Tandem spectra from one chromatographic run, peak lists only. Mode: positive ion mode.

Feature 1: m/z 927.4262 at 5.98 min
117.0712 0.06, 129.0695 0.07, 171.1157 0.08, 173.1363 0.06, 195.1150 0.09, 200.1422 0.05
305.2249 0.10, 400.1604 0.05, 503.3269 0.05, 505.2953 0.05, 565.3194 0.07, 567.3039 0.08
625.2873 0.06, 628.3597 0.06, 685.3549 0.09, 687.3383 0.14, 742.9449 0.07, 745.3615 0.10
763.5490 0.06, 784.4994 0.06, 805.4105 0.08, 806.3829 0.06, 807.3912 0.10, 808.3662 0.08
826.5631 0.10, 865.4205 0.20, 867.4143 0.17, 912.0629 0.05, 923.5632 0.11, 923.6390 0.06
924.5488 0.10, 925.3519 0.08, 925.4473 0.84, 925.5594 0.12, 925.8614 0.06, 927.4268 1.00

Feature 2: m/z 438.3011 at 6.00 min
95.0792 0.10, 105.0727 0.17, 109.1031 0.08, 111.0833 0.11, 133.1037 0.08, 149.1267 0.19
151.1057 0.08, 155.0099 0.22, 177.1239 0.10, 177.1592 0.17, 240.2402 0.09, 240.2663 0.12
259.1601 0.11, 266.2850 1.00, 267.2850 0.20, 284.3020 0.11, 285.2952 0.15, 286.3130 0.08
296.2195 0.09, 303.1087 0.08, 303.2068 0.10, 317.1285 0.12, 317.2052 0.08, 321.2299 0.11
361.2095 0.09, 379.2090 0.16, 380.2177 0.10, 397.1710 0.09, 399.1900 0.08, 415.1342 0.10
415.1782 0.12, 431.1476 0.10, 433.1892 0.11, 434.4981 0.09, 436.2405 0.10, 438.2984 0.99

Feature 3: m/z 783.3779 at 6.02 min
123.0799 0.07, 137.1355 0.08, 145.0990 0.23, 168.1104 0.07, 171.0984 0.09, 171.1366 0.23
201.1622 0.09, 227.1900 0.08, 229.1506 0.08, 260.1577 0.08, 348.2662 0.08, 414.7539 0.07
423.2542 0.14, 483.2561 0.12, 542.3068 0.11, 543.2988 0.08, 543.3375 0.07, 544.2853 0.07
601.3284 0.07, 603.2964 0.09, 604.3122 0.11, 661.3772 0.15, 662.3526 0.10, 665.3710 0.12
695.9311 0.07, 719.3544 0.10, 721.3795 0.24, 722.3790 0.12, 723.3563 0.27, 727.4300 0.11
779.4922 0.14, 780.3698 0.10, 780.4685 0.12, 781.3974 0.74, 781.5122 0.11, 783.3763 1.00

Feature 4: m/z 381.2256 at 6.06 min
105.0715 0.04, 115.8959 0.02, 185.0258 0.02, 191.0567 0.03, 199.0418 0.06, 203.1821 0.03
209.0688 0.04, 235.0860 0.04, 236.1701 0.02, 261.1839 0.03, 261.2280 0.07, 262.1789 0.02
271.1706 0.03, 299.1671 0.03, 303.1541 0.03, 309.0762 0.02, 317.1792 0.03, 321.2051 0.23
322.2109 0.04, 333.1609 0.04, 341.2184 0.05, 346.1095 0.04, 359.2292 0.05, 379.2480 0.03
381.2281 1.00

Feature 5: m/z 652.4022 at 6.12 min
87.0450 0.11, 89.0590 0.61, 102.0690 0.13, 124.0830 0.16, 133.0858 0.92, 144.0777 0.17
146.0939 0.15, 147.0816 0.13, 155.1009 0.10, 165.0889 0.16, 166.0924 0.35, 168.1061 0.12
177.1115 0.43, 188.1034 0.22, 199.1679 0.19, 210.1158 0.12, 221.1376 0.34, 227.2001 0.20
232.1297 0.19, 247.2058 0.38, 254.1408 0.13, 256.1676 0.11, 265.1656 0.23, 289.1885 0.13
291.2326 0.29, 407.2040 0.15, 451.2325 0.21, 495.2595 0.14, 647.0717 0.15, 650.7695 0.29
652.3957 1.00

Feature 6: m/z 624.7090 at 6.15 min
89.0600 0.04, 133.0860 0.05, 540.0074 0.08, 622.0291 1.00, 623.0328 0.21, 624.7002 0.10

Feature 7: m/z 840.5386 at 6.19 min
133.0860 0.01, 227.2010 0.03, 228.2050 0.02, 639.3580 0.02, 836.5881 0.02, 837.5016 0.06
838.0045 0.05, 838.5074 0.03, 839.0073 0.01, 840.5381 1.00

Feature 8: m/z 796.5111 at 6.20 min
133.0859 0.02, 177.1125 0.01, 227.2012 0.02, 228.2057 0.01, 595.3293 0.02, 792.5604 0.02
793.4756 0.05, 793.9777 0.04, 794.4829 0.03, 796.5121 1.00

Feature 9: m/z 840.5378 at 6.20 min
227.2023 0.03, 228.2054 0.02, 639.3566 0.02, 836.5878 0.01, 837.5045 0.02, 838.0037 0.02
838.5087 0.01, 840.5389 1.00

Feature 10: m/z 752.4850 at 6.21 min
89.0602 0.02, 133.0856 0.02, 177.1128 0.02, 227.2011 0.02, 551.3040 0.03, 749.4509 0.04
749.9536 0.04, 750.4536 0.02, 752.4863 1.00

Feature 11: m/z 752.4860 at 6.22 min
133.0864 0.01, 227.2013 0.02, 228.2048 0.02, 551.3035 0.03, 749.4509 0.01, 749.9501 0.02
752.4861 1.00

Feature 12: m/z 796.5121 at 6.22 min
133.0860 0.02, 227.2007 0.02, 228.2043 0.02, 595.3315 0.03, 793.4760 0.01, 796.5124 1.00

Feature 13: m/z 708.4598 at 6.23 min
133.0861 0.02, 507.2800 0.03, 708.4598 1.00

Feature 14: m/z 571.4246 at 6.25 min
89.0600 0.05, 133.0861 0.05, 227.2014 1.00, 228.2045 0.18, 553.3959 0.13, 554.3975 0.04
571.4252 0.09

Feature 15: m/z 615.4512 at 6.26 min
89.0601 0.05, 133.0865 0.05, 227.2012 1.00, 228.2046 0.18, 597.4207 0.16, 598.4243 0.05
615.4515 0.17

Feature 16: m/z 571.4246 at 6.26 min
89.0600 0.04, 133.0861 0.05, 227.2013 1.00, 228.2048 0.18, 553.3956 0.14, 571.4253 0.09

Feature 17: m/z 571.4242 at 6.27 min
133.0862 0.04, 227.2014 1.00, 228.2047 0.17, 553.3954 0.13, 554.3980 0.04, 571.4248 0.08

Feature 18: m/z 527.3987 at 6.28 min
227.2016 1.00, 228.2051 0.17, 509.3697 0.14, 527.3982 0.05

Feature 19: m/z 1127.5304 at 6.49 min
129.0684 0.05, 133.1022 0.04, 134.0941 0.04, 159.1151 0.05, 175.1602 0.04, 223.1451 0.06
224.1295 0.04, 225.1635 0.04, 245.1358 0.04, 527.3063 0.04, 585.3911 0.03, 693.8899 0.04
705.4182 0.05, 707.3813 0.05, 765.4195 0.04, 783.4303 0.03, 827.4214 0.06, 828.3209 0.04
828.4326 0.04, 887.4431 0.09, 888.4582 0.05, 945.4857 0.04, 947.4677 0.12, 948.4634 0.10
949.4750 0.06, 987.5826 0.04, 1005.4942 0.04, 1007.4790 0.05, 1008.4788 0.05, 1066.5327 0.06
1067.5149 0.18, 1068.5183 0.07, 1069.5239 0.05, 1123.6086 0.05, 1125.5547 0.38, 1127.5316 1.00

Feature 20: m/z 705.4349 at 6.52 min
83.0483 0.04, 85.0986 0.04, 87.0418 0.03, 89.0578 0.05, 103.0739 0.02, 121.0685 0.03
131.0693 0.03, 133.0844 0.11, 143.1075 0.04, 149.1309 0.03, 159.1170 0.04, 175.1019 0.04
203.1769 0.03, 221.1447 0.03, 227.2021 0.05, 243.0070 0.03, 247.2134 0.03, 283.2406 0.08
291.2379 0.05, 336.2678 0.03, 343.2654 0.06, 344.2658 0.03, 403.2808 0.03, 463.3069 0.04
523.3149 0.04, 561.3257 0.07, 589.2943 0.03, 589.3643 0.03, 643.3578 0.03, 702.3864 0.03
702.4319 0.06, 702.5089 0.05, 703.4150 0.06, 703.5006 0.03, 703.9053 0.06, 705.4391 1.00

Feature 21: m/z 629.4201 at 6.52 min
89.0598 0.10, 107.0862 0.05, 121.0657 0.08, 127.1471 0.03, 133.0832 0.08, 145.1018 0.03
147.0793 0.04, 163.1463 0.03, 165.0929 0.04, 177.1110 0.05, 191.1033 0.05, 217.1242 0.03
221.1416 0.05, 224.1175 0.04, 227.2029 0.06, 247.2061 0.04, 265.1593 0.03, 280.1462 0.03
291.2274 0.05, 292.2331 0.03, 313.2818 0.04, 329.2426 0.03, 359.1981 0.04, 416.2231 0.03
435.3091 0.05, 451.3436 0.03, 463.2501 0.05, 560.3550 0.03, 577.3680 0.03, 588.3253 0.05
626.3484 0.04, 626.3996 0.03, 626.9165 0.11, 627.3971 0.09, 627.4581 0.08, 629.4218 1.00

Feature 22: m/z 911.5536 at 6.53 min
131.0853 0.09, 185.1280 0.06, 187.1469 0.07, 227.2027 0.14, 228.2008 0.05, 242.2830 0.04
467.2578 0.05, 549.3275 0.10, 609.3430 0.13, 610.3381 0.09, 669.3622 0.15, 670.3591 0.08
729.3900 0.05, 789.4016 0.11, 835.5143 0.04, 849.4160 0.10, 850.4218 0.05, 851.3907 0.04
907.5740 0.04, 908.5452 0.07, 909.4487 1.00, 909.5319 0.08, 909.5851 0.11, 911.5542 0.91

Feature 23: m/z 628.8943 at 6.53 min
87.0450 0.49, 89.0606 0.78, 117.0710 0.21, 121.0677 0.42, 133.0853 0.67, 146.0910 0.24
149.1059 0.18, 177.1110 0.41, 191.1023 0.27, 199.0954 0.19, 201.1628 0.17, 205.1133 0.26
208.1063 0.23, 232.1269 0.20, 241.2198 0.36, 242.2808 0.19, 247.2063 0.25, 291.2297 0.53
299.1618 0.22, 309.2780 0.45, 329.2512 0.38, 330.2481 0.24, 389.2674 0.20, 451.2359 0.18
569.3267 0.27, 606.3772 0.19, 625.3798 0.20, 626.3484 0.17, 626.4202 0.31, 626.9193 0.67
627.3648 0.24, 628.9001 1.00

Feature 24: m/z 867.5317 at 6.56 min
87.0457 0.03, 103.0402 0.02, 115.0509 0.02, 131.0676 0.03, 133.0871 0.04, 134.1067 0.02
135.1182 0.04, 141.1259 0.02, 145.0989 0.02, 146.0707 0.02, 227.2037 0.11, 228.2015 0.04
229.2047 0.03, 265.1678 0.02, 307.2608 0.02, 325.2690 0.06, 367.2560 0.02, 569.3383 0.03
629.3712 0.02, 641.3298 0.02, 666.9377 0.02, 687.3525 0.03, 747.3879 0.03, 798.4495 0.02
807.4257 0.07, 810.4293 0.02, 813.1173 0.02, 821.5150 0.03, 863.5305 0.05, 863.5768 0.08
864.5309 0.02, 864.5726 0.07, 865.4711 0.04, 865.5391 0.06, 865.6014 0.03, 867.5294 1.00

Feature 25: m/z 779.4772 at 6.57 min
89.0619 0.01, 103.0386 0.01, 131.0826 0.01, 133.0911 0.01, 147.1071 0.02, 210.1177 0.01
227.1981 0.04, 228.2045 0.04, 261.1681 0.01, 298.1762 0.01, 303.1676 0.01, 325.2892 0.02
335.7749 0.01, 464.7373 0.01, 488.3146 0.01, 531.8181 0.01, 543.3354 0.01, 551.9808 0.01
569.3217 0.01, 579.3233 0.02, 596.8768 0.01, 603.3430 0.01, 658.6395 0.01, 661.3630 0.01
678.4757 0.01, 688.4183 0.01, 722.3762 0.02, 723.4031 0.02, 733.4785 0.03, 769.9784 0.01
775.4872 0.07, 776.4894 0.09, 776.9875 0.01, 777.4970 0.09, 777.9721 0.01, 779.4787 1.00

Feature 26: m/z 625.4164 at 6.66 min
227.2013 0.18, 540.0043 0.08, 622.0289 1.00, 623.0312 0.29

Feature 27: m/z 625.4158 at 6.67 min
227.2017 0.19, 540.0071 0.08, 622.0288 1.00, 623.0305 0.27

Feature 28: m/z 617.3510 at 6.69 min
89.0579 0.07, 186.9619 0.06, 212.9148 0.09, 229.9232 0.10, 243.9433 0.09, 244.9231 0.07
245.9376 0.21, 246.9221 0.13, 247.9320 0.14, 250.9142 0.06, 254.9275 0.07, 255.2332 0.07
267.9427 0.13, 269.9383 0.11, 274.9333 0.09, 287.9512 0.12, 288.9321 0.11, 289.9425 0.20
290.9268 0.10, 309.9491 0.10, 329.9583 0.09, 331.9549 0.14, 333.9524 0.08, 349.9652 0.09
351.9593 0.10, 391.9803 0.07, 393.9714 0.25, 413.9744 0.17, 415.9744 0.08, 455.9908 0.11
475.9939 0.13, 477.9892 0.21, 540.0071 0.38, 545.3269 0.10, 558.0183 0.17, 617.3511 1.00

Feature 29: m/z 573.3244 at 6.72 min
80.0540 0.01, 85.1023 0.03, 89.0620 0.03, 90.0621 0.01, 125.0965 0.01, 131.0732 0.02
133.0848 0.04, 135.1196 0.01, 166.0934 0.02, 177.1099 0.04, 227.2039 0.02, 232.1259 0.02
255.2337 0.17, 256.2382 0.02, 259.2395 0.02, 284.1480 0.01, 301.1298 0.02, 319.1392 0.03
319.2636 0.01, 331.2672 0.02, 333.1840 0.01, 391.2854 0.01, 499.3389 0.02, 499.5448 0.01
500.3507 0.01, 501.3055 0.09, 511.2922 0.01, 511.3325 0.01, 566.3709 0.02, 570.3530 0.05
570.4454 0.02, 570.8530 0.02, 571.3103 0.01, 571.3636 0.03, 571.4521 0.01, 573.3260 1.00

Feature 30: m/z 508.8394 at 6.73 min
89.0592 0.12, 133.0855 0.09, 177.1130 0.06, 227.2010 1.00, 228.2077 0.06, 255.2327 0.79
256.2381 0.08, 447.2695 0.05, 507.2932 0.13

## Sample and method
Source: Homo sapiens
MS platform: maXis
Preparation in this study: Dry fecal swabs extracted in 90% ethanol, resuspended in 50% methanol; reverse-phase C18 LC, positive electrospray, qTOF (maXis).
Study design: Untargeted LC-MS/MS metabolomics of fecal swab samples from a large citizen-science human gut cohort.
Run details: clinical group: unhealthy (not otherwise specified); material: feces; extract: 90% ethanol, resuspended in 50% methanol
Study: AmericanGut3K dataset
